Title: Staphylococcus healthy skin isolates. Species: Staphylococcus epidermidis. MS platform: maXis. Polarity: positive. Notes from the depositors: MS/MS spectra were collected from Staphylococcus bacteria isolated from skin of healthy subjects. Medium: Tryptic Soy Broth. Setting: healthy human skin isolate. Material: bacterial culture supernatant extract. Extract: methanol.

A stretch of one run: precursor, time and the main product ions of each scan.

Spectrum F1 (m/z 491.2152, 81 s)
182.0435 <15>
204.0872 <9>
229.1001 <11>
229.1529 <100>
230.1544 <9>
244.1237 <13>
244.1640 <12>
261.0915 <9>
263.0657 <24>
440.2413 <10>
488.2403 <10>
489.2256 <13>
489.2587 <15>
491.2112 <37>

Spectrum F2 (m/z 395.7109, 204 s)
86.0991 <13>
91.0521 <10>
110.0732 <7>
116.0731 <17>
120.0818 <26>
217.1341 <17>
220.1044 <10>
229.1534 <100>
230.1550 <15>
237.1320 <36>
245.1236 <15>
246.1365 <9>
261.1181 <13>
350.2183 <15>

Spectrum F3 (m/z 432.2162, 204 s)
116.0705 <11>
120.0812 <100>
121.0803 <7>
169.0961 <12>
199.1080 <7>
217.1308 <10>
223.1056 <44>
224.1102 <15>
227.1028 <36>
229.1539 <10>
244.1317 <6>
245.1299 <8>
298.1385 <8>
326.1695 <6>

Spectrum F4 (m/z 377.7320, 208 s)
116.0696 <15>
118.0882 <14>
195.1478 <22>
229.1526 <100>
230.1532 <14>
237.1676 <11>
244.1284 <18>
245.1251 <14>
263.1367 <18>
282.1908 <18>
290.1331 <16>
294.1780 <11>
296.2007 <12>
360.1884 <10>

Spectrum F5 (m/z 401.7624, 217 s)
116.0721 <37>
229.1070 <7>
229.1537 <100>
230.1567 <10>
234.1270 <6>
244.1267 <8>
245.1280 <10>
249.0965 <7>
251.1468 <28>
267.1325 <8>
286.1639 <7>
326.2098 <9>
362.1808 <17>
364.2365 <29>

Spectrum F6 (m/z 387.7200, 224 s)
116.0679 <11>
132.1035 <14>
176.0405 <11>
215.1204 <22>
229.1541 <100>
230.1361 <13>
230.1583 <18>
245.1300 <27>
257.1317 <11>
274.1565 <18>
302.1611 <25>
303.1608 <15>
326.1941 <12>
382.1993 <13>

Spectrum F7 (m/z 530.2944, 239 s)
116.0690 <36>
133.1040 <15>
155.0797 <24>
183.1467 <25>
185.1655 <14>
217.1332 <17>
227.1157 <41>
229.1543 <100>
230.1274 <15>
255.1154 <62>
316.1919 <15>
326.1911 <16>
326.2128 <19>
530.2927 <45>

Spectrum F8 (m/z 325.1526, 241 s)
120.0760 <22>
132.0796 <18>
168.0552 <10>
178.0855 <100>
179.0937 <14>
184.1265 <14>
187.1105 <19>
225.1448 <6>
227.0992 <33>
242.0968 <11>
244.1173 <17>
290.0659 <21>
310.1924 <10>
310.2157 <8>

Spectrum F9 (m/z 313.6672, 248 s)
116.0707 <63>
161.0573 <5>
178.0594 <16>
183.1486 <7>
188.0454 <9>
200.1635 <8>
205.0746 <5>
206.0546 <24>
211.1390 <6>
263.1135 <4>
273.1324 <100>
274.1333 <19>
301.1288 <44>
302.1297 <11>

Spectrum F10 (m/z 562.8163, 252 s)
86.0888 <35>
118.0868 <32>
134.0753 <32>
136.0661 <27>
171.1435 <48>
199.1406 <98>
227.1035 <92>
229.1520 <100>
245.1195 <34>
314.1696 <43>
323.1229 <30>
344.1796 <81>
345.1609 <36>
455.2519 <30>

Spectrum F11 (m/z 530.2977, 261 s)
86.0940 <24>
116.0710 <27>
155.0797 <20>
183.1467 <19>
200.0688 <57>
202.0675 <17>
225.1824 <14>
229.1523 <100>
230.1573 <21>
271.1388 <49>
274.1357 <20>
299.1355 <46>
300.1349 <27>
530.2953 <64>

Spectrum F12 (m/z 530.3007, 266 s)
155.0813 <24>
200.0444 <29>
210.0097 <24>
215.1403 <25>
225.1309 <29>
229.1580 <100>
230.1621 <23>
255.1076 <29>
257.1546 <31>
292.1588 <23>
357.1403 <25>
382.1921 <26>
510.2321 <36>
527.2895 <24>

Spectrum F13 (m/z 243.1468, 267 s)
120.0767 <8>
187.0883 <8>
198.1494 <9>
214.1083 <12>
215.1148 <8>
227.0883 <3>
243.1465 <100>

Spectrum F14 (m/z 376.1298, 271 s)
86.0978 <13>
136.0765 <19>
137.1361 <22>
167.0601 <42>
169.0866 <13>
185.0663 <55>
187.0807 <15>
198.1207 <15>
213.0657 <46>
330.1185 <35>
332.1215 <15>
340.1290 <13>
374.1961 <18>
376.1243 <100>

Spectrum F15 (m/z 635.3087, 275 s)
212.0956 <20>
229.1539 <27>
233.1177 <24>
245.0580 <17>
285.1074 <17>
345.1299 <17>
357.1827 <100>
358.1819 <34>
376.1779 <20>
396.0655 <16>
520.2327 <86>
521.2197 <16>
598.3714 <16>
632.3222 <18>

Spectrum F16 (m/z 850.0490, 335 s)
120.0836 <12>
229.1158 <12>
246.1168 <13>
313.2207 <13>
319.9360 <15>
385.1172 <9>
538.2407 <10>
543.9526 <10>
675.9849 <27>
807.3409 <11>
807.9078 <15>
807.9996 <100>
808.9987 <40>
850.0433 <69>

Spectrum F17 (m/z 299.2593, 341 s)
109.0987 <16>
125.1233 <12>
173.9997 <3>
175.9960 <6>
263.1135 <8>
299.2560 <100>

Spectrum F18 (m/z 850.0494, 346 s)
197.1588 <10>
364.0874 <10>
376.2785 <14>
397.2245 <12>
407.2743 <14>
422.9813 <12>
437.1877 <18>
445.2891 <10>
503.9433 <10>
542.2520 <11>
808.0032 <100>
808.9437 <10>
809.0208 <25>
850.0435 <57>

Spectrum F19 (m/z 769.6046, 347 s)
112.0749 <9>
115.0837 <1>
129.0994 <1>
157.1034 <1>
175.1060 <37>
176.1114 <4>
325.2805 <2>
339.2993 <1>
367.2948 <7>
368.3005 <2>
385.3048 <100>
386.3064 <23>
387.3156 <6>

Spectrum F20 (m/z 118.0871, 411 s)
104.4371 <6>
110.8146 <6>
118.0869 <100>

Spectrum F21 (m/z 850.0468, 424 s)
155.1122 <21>
231.0777 <24>
232.9279 <24>
319.9410 <22>
340.9415 <19>
462.0049 <19>
551.5056 <22>
655.8825 <23>
786.9995 <20>
807.8818 <27>
808.0150 <100>
809.0071 <22>
809.9960 <20>
850.0472 <94>

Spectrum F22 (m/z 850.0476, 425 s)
182.1390 <13>
265.0164 <14>
272.9213 <13>
279.1058 <12>
319.9322 <12>
370.9784 <12>
563.9580 <16>
583.8868 <17>
655.9754 <15>
675.9711 <14>
808.0095 <100>
809.0239 <15>
810.0135 <13>
850.0461 <65>

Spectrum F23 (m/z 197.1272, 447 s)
91.0551 <7>
122.0294 <9>
124.0411 <6>
169.1299 <12>
178.0882 <3>
181.0857 <7>
197.1244 <100>

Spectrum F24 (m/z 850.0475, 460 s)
186.1075 <12>
245.8569 <12>
245.9407 <12>
299.8664 <12>
339.9333 <15>
348.9711 <20>
411.9420 <12>
434.9503 <14>
580.5424 <16>
759.4389 <15>
807.9995 <100>
808.9733 <26>
816.1616 <11>
850.0380 <55>

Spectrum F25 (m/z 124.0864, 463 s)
115.6792 <78>
115.9651 <100>

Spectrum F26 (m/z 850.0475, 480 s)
236.9503 <11>
265.1158 <11>
359.9572 <12>
414.6788 <11>
451.9427 <14>
472.8853 <11>
552.5173 <23>
655.9880 <12>
675.9876 <16>
807.9033 <22>
808.0023 <100>
808.9219 <12>
808.9954 <23>
810.0034 <12>

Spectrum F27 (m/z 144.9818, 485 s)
103.9443 <19>
120.8478 <8>
121.9378 <20>
121.9669 <58>
144.9849 <100>

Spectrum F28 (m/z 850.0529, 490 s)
230.9222 <11>
277.9543 <11>
392.9349 <9>
471.0881 <10>
496.1327 <11>
552.4908 <11>
593.5724 <10>
604.9526 <9>
642.9930 <11>
675.9882 <12>
807.9562 <57>
808.0040 <100>
809.0264 <23>
850.0600 <33>

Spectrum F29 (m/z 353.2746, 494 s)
88.9916 <23>
181.0810 <66>
241.0584 <39>
251.1066 <59>
279.1576 <55>
313.2997 <100>
331.2983 <89>
332.3093 <58>
337.2196 <35>
349.3136 <61>
351.2999 <60>

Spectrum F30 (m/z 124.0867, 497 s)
91.2165 <4>
124.0876 <100>

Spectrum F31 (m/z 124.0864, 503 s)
96.6551 <4>
116.1261 <7>
124.0825 <100>

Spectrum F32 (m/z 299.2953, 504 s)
84.9305 <28>
97.1009 <100>
143.1065 <62>
144.9048 <26>
171.0889 <55>
209.8452 <26>
240.1875 <61>
254.0988 <58>
256.1978 <94>
256.9233 <68>
263.1499 <30>
274.2307 <26>
279.2466 <70>
297.1351 <65>

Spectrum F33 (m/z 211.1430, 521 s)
132.4443 <100>
148.2453 <69>
182.7082 <69>
201.6585 <42>

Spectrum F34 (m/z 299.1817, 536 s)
143.0813 <21>
170.1507 <3>
183.1472 <5>
280.0540 <5>
290.8458 <5>
299.1830 <100>

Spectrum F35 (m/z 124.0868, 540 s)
95.1079 <2>
124.0879 <100>

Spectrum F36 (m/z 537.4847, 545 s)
121.0980 <10>
176.1527 <9>
180.9306 <11>
201.8720 <14>
281.2850 <12>
282.2699 <19>
300.0731 <10>
309.1042 <9>
335.2574 <10>
367.1574 <16>
371.0672 <9>
378.2804 <10>
412.3410 <8>
537.4916 <100>

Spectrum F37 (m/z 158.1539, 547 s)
90.9706 <15>
158.1528 <100>

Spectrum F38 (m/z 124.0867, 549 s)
97.6905 <2>
102.2242 <2>
124.0857 <100>

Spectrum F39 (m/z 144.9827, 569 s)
103.9556 <15>
117.9746 <15>
121.9481 <12>
121.9664 <88>
122.9656 <13>
131.9608 <13>
144.9798 <100>

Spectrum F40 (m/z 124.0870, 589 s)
98.2452 <4>
124.0855 <100>

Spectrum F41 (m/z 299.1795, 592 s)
161.0844 <22>
299.1800 <100>
